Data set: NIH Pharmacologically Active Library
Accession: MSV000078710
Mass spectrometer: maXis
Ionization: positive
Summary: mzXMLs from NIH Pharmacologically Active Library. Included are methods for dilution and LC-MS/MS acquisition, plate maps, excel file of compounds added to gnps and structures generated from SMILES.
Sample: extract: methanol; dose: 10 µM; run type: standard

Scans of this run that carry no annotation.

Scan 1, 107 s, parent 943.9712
  306.015   388
  321.773   75
  329.231   522
  363.936   418
  388.333   447
  431.914   418
  453.484   611
  468.806   403
  499.000   745
  531.764   701
  540.761   433
  547.800   597
  571.788   552
  578.753   462
  579.922   522
  580.766   253
  582.787   194
  583.714   239
  605.128   999
  640.692   433
  650.828   567
  658.110   716
  688.810   537
  703.672   239
  729.813   567
  734.698   388
  737.144   447
  742.346   522
  756.401   75
  758.063   582
  769.968   462
  798.691   343

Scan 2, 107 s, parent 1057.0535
  113.930   206
  133.985   303
  136.073   251
  453.954   148
  536.751   187
  559.833   200
  793.844   329
  810.666   206
  852.755   64
  907.210   142
  943.591   206
  943.677   168
  944.001   999
  944.983   174
  945.982   200

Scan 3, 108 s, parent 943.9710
  284.684   810
  295.204   791
  548.756   584
  554.764   566
  594.749   848
  641.141   791
  673.114   848
  677.977   452
  730.690   490
  736.734   603
  745.707   471
  758.672   679
  760.658   791
  791.754   999
  830.949   490
  922.004   509

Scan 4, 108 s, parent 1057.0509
  121.900   97
  136.071   378
  136.121   51
  136.181   30
  141.051   127
  154.085   143
  349.222   13
  453.993   92
  530.700   81
  574.261   111
  588.171   70
  778.675   92
  798.995   116
  914.996   70
  928.350   43
  932.266   22
  943.986   999
  944.937   84
  944.996   165
  945.371   35
  945.702   73
  946.032   84
  946.332   27
  946.712   22
  949.488   78
  953.405   54
  960.911   32
  967.667   76
  973.875   95

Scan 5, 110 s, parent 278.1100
  124.109   447
  149.025   999
  161.062   403
  161.098   324
  162.922   280
  173.964   123
  179.107   210
  185.140   500
  185.926   377
  198.928   289
  208.933   517
  220.969   421
  234.950   324
  239.028   219
  269.331   158

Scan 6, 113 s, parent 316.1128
  79.070   423
  105.070   711
  107.049   387
  107.083   324
  119.083   378
  121.101   999
  123.081   288
  123.120   360
  133.101   351
  135.076   315
  136.072   369
  140.985   297
  142.026   279
  152.051   261
  154.017   351
  157.935   108
  164.884   126
  169.032   333
  180.075   378
  194.096   405
  197.079   351
  198.082   333
  201.042   216
  214.925   180
  217.949   504
  218.043   315
  231.052   297
  245.054   405
  250.868   333
  260.059   837
  262.054   342
  262.780   225
  262.858   108
  294.268   288
  296.878   162
  300.087   396

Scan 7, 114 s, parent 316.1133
  108.054   576
  119.085   657
  129.008   495
  132.081   468
  135.079   369
  135.117   351
  138.938   333
  141.027   333
  148.118   279
  154.014   360
  156.018   297
  163.021   522
  166.064   81
  167.040   360
  180.078   279
  181.070   279
  196.075   405
  197.080   963
  198.163   441
  206.083   351
  217.028   405
  238.120   315
  243.880   270
  260.055   999
  261.050   351
  261.897   126
  262.051   468
  262.900   99
  263.064   306
  264.985   216
  269.884   306
  286.073   423
  288.019   351
  301.094   378
  302.086   252
  302.214   171

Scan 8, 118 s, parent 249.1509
  136.073   999
  158.063   572
  159.003   541
  164.105   489
  165.910   416
  178.923   281

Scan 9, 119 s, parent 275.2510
  122.944   484
  168.903   242
  170.045   326
  170.965   999
  171.966   494
  234.956   347
  254.900   305

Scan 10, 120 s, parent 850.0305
  133.979   108
  179.982   292
  247.932   292
  276.950   238
  320.917   223
  321.655   100
  433.674   338
  452.946   377
  480.510   238
  490.804   346
  495.250   361
  505.385   38
  517.274   207
  583.960   177
  632.703   269
  635.991   138
  655.442   277
  655.972   184
  675.983   223
  693.991   184
  696.978   223
  721.995   230
  749.593   215
  808.015   999
  808.690   131
  809.013   507
  809.064   300

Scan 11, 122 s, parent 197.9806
  74.955   371
  120.898   299
  138.963   999
  156.961   340
  156.981   608
  159.136   72
  159.938   175
  194.990   494

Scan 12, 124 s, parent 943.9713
  133.984   295
  223.089   375
  364.164   221
  456.818   201
  504.766   148
  548.696   168
  565.978   268
  595.857   34
  611.516   221
  629.408   436
  633.890   201
  641.076   127
  655.677   161
  687.626   181
  690.269   369
  697.873   248
  703.187   235
  733.701   188
  752.146   101
  776.988   74
  779.026   148
  821.921   248
  834.896   94
  849.568   154
  903.055   221
  940.983   107
  943.984   999

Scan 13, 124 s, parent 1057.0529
  114.106   282
  136.072   919
  137.073   282
  211.096   96
  318.042   74
  433.882   138
  552.348   80
  555.768   128
  560.833   186
  599.136   170
  655.325   191
  741.133   207
  748.869   149
  771.743   117
  802.568   112
  812.544   165
  825.114   53
  833.689   90
  877.625   27
  902.995   197
  924.310   27
  943.993   999
  944.076   207
  944.460   58
  944.809   128
  944.979   133
  945.935   186
  946.015   96
  947.319   64
  978.023   181
  1021.933   122
  1039.955   74

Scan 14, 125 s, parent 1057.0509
  136.073   999
  156.015   158
  545.962   82
  619.366   180
  629.163   158
  855.833   142
  876.611   147
  942.828   120
  943.981   840
  944.995   333
  945.818   98
  946.088   87
  946.578   76
  949.648   180
  955.281   71
  973.962   87
  982.048   191
  983.645   224
  1040.077   55
  1040.982   202

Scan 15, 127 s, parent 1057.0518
  46.990   204
  77.096   319
  136.071   544
  136.098   78
  140.069   220
  322.852   157
  619.297   125
  701.694   162
  707.172   152
  770.339   26
  771.566   199
  772.650   131
  790.198   105
  804.586   131
  842.637   152
  866.990   167
  929.995   42
  943.882   188
  943.982   999
  944.090   183
  944.977   162
  945.000   220
  945.020   199
  968.646   141
  1021.933   89
  1039.942   115

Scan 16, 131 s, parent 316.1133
  92.060   322
  105.045   240
  105.072   386
  107.053   145
  111.977   221
  117.074   272
  128.056   152
  134.986   177
  145.105   209
  147.078   310
  154.015   291
  157.990   253
  161.085   171
  164.110   215
  181.068   259
  197.091   221
  204.224   266
  215.047   272
  216.044   196
  218.023   322
  218.226   133
  223.107   171
  225.082   253
  228.066   234
  238.124   272
  248.057   209
  259.881   234
  260.057   999
  261.070   348
  262.055   392
  264.920   202
  270.921   215
  272.046   234
  277.901   221
  296.844   221
  316.117   297

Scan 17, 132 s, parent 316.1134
  100.997   307
  102.981   220
  105.029   346
  105.065   244
  107.049   999
  108.057   244
  123.078   181
  128.009   362
  135.076   393
  135.110   260
  141.024   385
  154.023   220
  155.017   322
  160.077   440
  163.107   346
  163.817   165
  163.937   126
  164.917   71
  165.032   307
  166.904   236
  180.024   299
  188.967   456
  204.984   338
  217.048   118
  218.029   322
  219.020   268
  220.268   142
  230.024   236
  233.026   346
  234.057   94
  254.055   212
  260.062   771
  260.087   307

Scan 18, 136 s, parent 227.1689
  68.040   571
  114.093   999
  115.091   418
  121.038   408
  131.971   153
  143.928   377
  145.948   336
  163.914   245
  186.825   449

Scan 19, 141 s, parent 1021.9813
  158.910   398
  368.789   365
  495.755   290
  586.666   387
  587.906   451
  778.519   140
  780.192   247
  786.788   54
  828.633   344
  917.936   215
  943.991   999
  944.129   290
  944.973   333

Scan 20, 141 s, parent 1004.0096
  160.827   87
  193.899   87
  298.052   434
  430.253   43
  508.915   226
  537.881   200
  634.766   243
  667.479   43
  683.742   304
  706.722   165
  720.664   321
  731.669   382
  832.786   243
  915.285   43
  928.956   278
  943.982   999
  945.007   313
  946.008   269
  963.572   339

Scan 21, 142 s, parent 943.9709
  260.102   37
  367.014   268
  388.038   246
  452.882   455
  542.878   194
  552.712   268
  583.950   186
  586.685   157
  611.712   149
  676.759   186
  684.095   253
  685.731   276
  696.431   320
  736.933   298
  740.980   358
  781.282   246
  941.232   239
  943.983   999

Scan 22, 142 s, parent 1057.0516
  136.076   427
  137.076   236
  212.945   129
  229.035   129
  328.386   90
  460.423   174
  462.942   264
  551.365   28
  610.349   157
  648.702   152
  779.797   174
  821.469   185
  879.948   219
  880.010   202
  943.994   999
  944.202   79
  944.974   410
  945.018   258
  946.013   163
  955.188   67
  1019.910   123
  1029.978   202

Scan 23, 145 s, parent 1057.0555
  136.072   999
  383.437   62
  441.459   111
  617.885   95
  723.144   147
  727.465   49
  727.594   49
  733.721   85
  828.706   62
  834.561   82
  838.781   150
  852.057   91
  925.525   59
  943.670   95
  943.987   578
  944.092   134
  944.134   39
  945.008   75
  945.089   69
  945.854   95
  945.970   55
  946.022   111
  950.978   49
  962.064   46
  995.967   108
  1021.931   121

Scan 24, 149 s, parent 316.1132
  105.069   227
  107.054   504
  108.057   252
  114.008   453
  123.078   327
  128.007   311
  154.014   378
  157.895   260
  163.112   319
  167.035   302
  180.078   369
  188.027   369
  214.038   201
  220.023   386
  225.097   353
  231.049   319
  260.061   999
  261.057   428
  262.064   227
  263.061   269
  272.095   395
  300.097   252
  302.090   378
  312.117   126
  316.114   235

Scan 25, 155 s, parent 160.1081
  86.917   215
  91.055   999
  98.987   361
  103.051   254
  119.891   423
  125.972   315
  143.985   330

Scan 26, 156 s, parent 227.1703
  61.905   50
  64.043   186
  95.025   125
  113.968   226
  114.090   999
  116.969   231
  117.935   186
  147.037   241
  147.917   125
  163.932   50
  174.986   191
  184.866   226
  184.972   130
  195.947   286

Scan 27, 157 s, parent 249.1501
  69.959   182
  109.994   59
  133.041   276
  136.072   999
  136.135   44
  150.907   113
  161.088   143
  247.127   157

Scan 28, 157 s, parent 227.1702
  75.930   236
  96.083   231
  113.961   176
  114.091   999
  115.089   153
  128.952   180
  138.118   171
  140.076   176
  148.947   106
  174.984   166
  181.046   176
  189.096   213

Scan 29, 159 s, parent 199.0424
  111.937   344
  116.930   320
  120.952   384
  132.898   288
  138.960   416
  156.960   999
  157.201   152
  157.960   328
  174.968   272
  176.964   296

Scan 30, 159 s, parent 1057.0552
  70.943   104
  85.921   124
  135.917   129
  136.072   127
  136.098   115
  137.075   146
  137.124   45
  161.017   104
  301.208   135
  525.983   110
  559.706   87
  584.989   53
  630.066   113
  675.656   59
  682.706   70
  717.551   118
  754.193   51
  772.970   87
  809.963   87
  844.729   42
  846.106   68
  922.035   62
  927.755   59
  938.510   42
  941.702   70
  943.988   999
  944.801   110
  944.969   234
  945.017   76
  945.542   93
  946.001   79
  947.857   48
  949.346   53
  953.822   73
  995.942   98
  1012.036   90

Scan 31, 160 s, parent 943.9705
  201.878   255
  534.268   314
  608.742   568
  613.233   451
  628.907   999
  650.087   608
  657.844   98
  667.754   608
  670.818   647
  677.987   608
  678.199   804
  678.671   744
  679.309   941
  688.632   705
  750.694   588
  816.234   764
  921.980   744

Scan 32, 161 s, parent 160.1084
  50.040   255
  65.888   328
  74.018   343
  90.874   233
  90.994   226
  91.055   999
  102.050   365
  116.977   102
  128.022   102
  128.058   635
  131.994   175
  133.048   372
  138.160   284
  152.041   219
  156.052   248

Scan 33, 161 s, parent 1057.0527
  136.076   683
  137.096   180
  155.084   113
  168.130   113
  249.158   222
  552.343   191
  594.794   90
  665.693   133
  675.440   195
  676.216   113
  677.961   176
  681.599   59
  693.262   152
  732.456   191
  745.783   70
  747.953   98
  771.681   74
  780.587   125
  785.571   152
  801.889   78
  805.664   101
  825.381   94
  825.622   105
  880.769   125
  883.903   140
  901.995   74
  919.758   74
  929.666   43
  943.987   999
  944.869   133
  944.978   160
  945.041   140
  946.007   86
  958.722   59
  959.055   70
  978.165   94

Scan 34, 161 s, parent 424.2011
  82.866   248
  116.982   290
  119.097   296
  152.044   367
  170.047   242
  184.915   148
  188.043   337
  198.044   467
  199.046   41
  202.028   254
  206.080   248
  216.054   999
  216.131   100
  216.989   171
  217.051   177
  232.024   183
  232.048   160
  234.057   514
  237.007   171
  243.054   189
  250.968   171
  279.107   213
  283.128   260
  295.190   89
  311.126   165
  314.132   260
  315.297   83
  329.136   219
  346.935   207
  414.011   83

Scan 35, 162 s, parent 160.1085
  45.998   88
  46.905   100
  91.024   119
  91.054   999
  92.059   166
  92.095   117
  92.933   48
  106.070   93
  119.906   64
  120.080   102
  128.056   200
  129.068   97
  143.067   50
  144.079   114
  145.166   26
  155.057   81

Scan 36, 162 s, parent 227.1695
  67.092   211
  86.945   119
  97.063   148
  112.959   125
  114.064   104
  114.092   999
  115.101   104
  121.092   142
  126.892   78
  149.010   127
  156.979   75
  158.974   159
  175.985   90
  185.969   93

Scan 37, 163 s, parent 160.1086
  49.948   97
  72.022   141
  91.054   999
  91.076   119
  92.056   113
  92.070   133
  92.091   133
  95.875   100
  104.066   127
  115.059   125
  118.063   108
  120.083   102
  128.009   130
  128.065   185
  130.967   89
  142.017   69
  143.070   108
  144.081   244
  155.067   130

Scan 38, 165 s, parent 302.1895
  64.016   402
  102.017   586
  102.091   999
  104.961   489
  123.116   815
  124.123   423
  128.106   141
  161.075   586
  263.901   228
  274.207   337
  277.076   586
  286.214   456

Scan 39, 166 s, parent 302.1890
  49.904   216
  98.864   199
  102.090   999
  102.136   41
  103.096   182
  121.097   137
  123.116   261
  124.123   174
  128.107   187
  134.944   124
  141.018   112
  145.052   178
  158.905   133
  176.924   149
  181.062   158
  186.929   108
  194.909   145
  208.892   166
  212.173   232
  248.935   174
  255.005   116
  255.889   145
  259.019   153
  260.967   120
  281.857   129

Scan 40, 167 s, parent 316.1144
  99.000   459
  102.094   347
  105.067   500
  141.021   306
  154.008   408
  161.085   510
  163.901   336
  182.100   398
  187.910   530
  197.096   398
  212.907   306
  214.945   449
  216.017   489
  216.131   377
  222.088   449
  223.101   326
  244.048   316
  257.087   479
  258.078   285
  260.058   999
  260.086   459
  261.060   316
  262.050   408
  275.091   285
  285.070   316
  313.205   296
